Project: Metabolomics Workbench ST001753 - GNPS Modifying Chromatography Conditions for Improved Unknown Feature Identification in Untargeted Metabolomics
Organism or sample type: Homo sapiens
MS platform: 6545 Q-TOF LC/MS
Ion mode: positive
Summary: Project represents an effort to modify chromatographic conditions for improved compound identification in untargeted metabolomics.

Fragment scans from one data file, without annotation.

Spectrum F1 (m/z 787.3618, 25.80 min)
[216.0783,3]  [249.0200,20]  [261.0714,4]  [308.1201,7]  [338.1213,3]  [399.1209,5]  [443.1142,9]  [469.0915,8]  [513.0721,17]  [531.0875,36]  [543.2160,17]  [569.2518,6]  [605.2220,7]  [606.3177,3]  [644.7899,7]  [650.6774,9]  [658.7894,7]  [659.2949,30]  [677.8430,6]  [688.3149,14]  [702.6255,11]  [702.6583,14]  [707.3343,13]  [723.3206,9]  [724.3299,7]  [743.3067,13]  [767.3533,14]  [787.3569,100].

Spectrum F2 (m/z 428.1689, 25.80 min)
[81.0312,4]  [86.0974,6]  [170.0935,3]  [179.0697,21]  [185.1662,5]  [193.0834,15]  [207.0977,4]  [221.0798,6]  [239.0900,100]  [253.1980,5]  [309.1611,5]  [312.0943,4]  [339.0837,5]  [349.0644,5].

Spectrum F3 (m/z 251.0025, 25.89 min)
[43.0167,11]  [53.0377,8]  [72.9355,32]  [73.0618,10]  [84.0792,8]  [91.0524,9]  [96.9719,8]  [105.0688,100]  [120.9722,25]  [132.9697,8]  [133.0647,16]  [134.9871,66]  [145.0632,16]  [145.9778,18]  [148.1108,14]  [148.9913,10]  [158.9876,24]  [161.0260,13]  [163.0041,13]  [173.0888,10]  [186.9826,9]  [188.9974,66]  [204.9015,10]  [204.9886,10]  [209.0929,9]  [222.9847,12]  [233.1094,8]  [236.0195,11].

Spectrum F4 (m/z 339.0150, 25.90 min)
[56.9645,19]  [79.0532,20]  [86.0933,9]  [91.9798,13]  [135.1158,8]  [179.0121,16]  [191.0158,32]  [193.0398,8]  [204.1492,7]  [205.0284,64]  [208.0095,12]  [209.0760,13]  [210.0287,10]  [225.0230,9]  [233.0178,11]  [235.0033,100]  [249.0169,11]  [249.0370,8]  [249.1331,8]  [250.9931,24]  [251.1580,31]  [259.0663,11]  [260.1021,15]  [265.0135,9]  [278.9926,98]  [279.1422,9]  [293.1705,12]  [307.1490,19].

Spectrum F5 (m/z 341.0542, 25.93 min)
[95.0841,3]  [108.0445,4]  [151.0742,4]  [183.0607,5]  [189.0556,7]  [195.0383,3]  [231.0241,10]  [233.0467,100]  [249.1055,5]  [251.0938,6]  [266.1263,3]  [277.0370,30]  [278.0356,4]  [278.0681,3]  [306.0658,4]  [323.0892,5]  [323.1404,4].

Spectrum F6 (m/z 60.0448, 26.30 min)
[43.0186,24]  [44.0504,100]  [45.0579,40]  [58.0645,6].

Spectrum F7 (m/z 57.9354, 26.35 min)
[42.0352,9]  [43.0418,11]  [56.0501,5]  [57.9349,100].

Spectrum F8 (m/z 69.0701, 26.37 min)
[41.0385,100]  [41.3320,4]  [65.9655,19].

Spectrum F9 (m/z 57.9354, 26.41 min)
[42.0335,12]  [43.0423,34]  [44.9804,9]  [57.9355,100].

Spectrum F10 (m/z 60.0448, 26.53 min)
[43.0182,18]  [44.0500,100]  [45.0584,28].

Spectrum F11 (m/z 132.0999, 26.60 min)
[42.0352,8]  [46.9876,11]  [51.9407,4]  [55.9344,6]  [56.9426,3]  [59.9307,4]  [62.9825,16]  [67.9353,100]  [68.9345,5]  [69.0699,3]  [71.9300,8]  [74.9362,4]  [88.0125,4]  [90.9032,9]  [90.9771,9]  [117.0568,4].

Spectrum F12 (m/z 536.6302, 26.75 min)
[82.0390,88]  [84.0457,55]  [86.0964,94]  [101.1140,57]  [117.0741,59]  [120.0805,48]  [155.0466,39]  [155.0813,65]  [169.1312,57]  [200.0702,43]  [203.1075,96]  [212.1380,62]  [255.1191,48]  [281.0530,35]  [285.1327,35]  [299.1047,56]  [310.1607,41]  [314.6726,63]  [315.1738,100]  [365.6951,43]  [368.1772,58]  [385.6888,38]  [469.2226,46]  [480.7408,38]  [488.3225,64]  [505.0172,94]  [514.2618,46]  [536.6373,81].
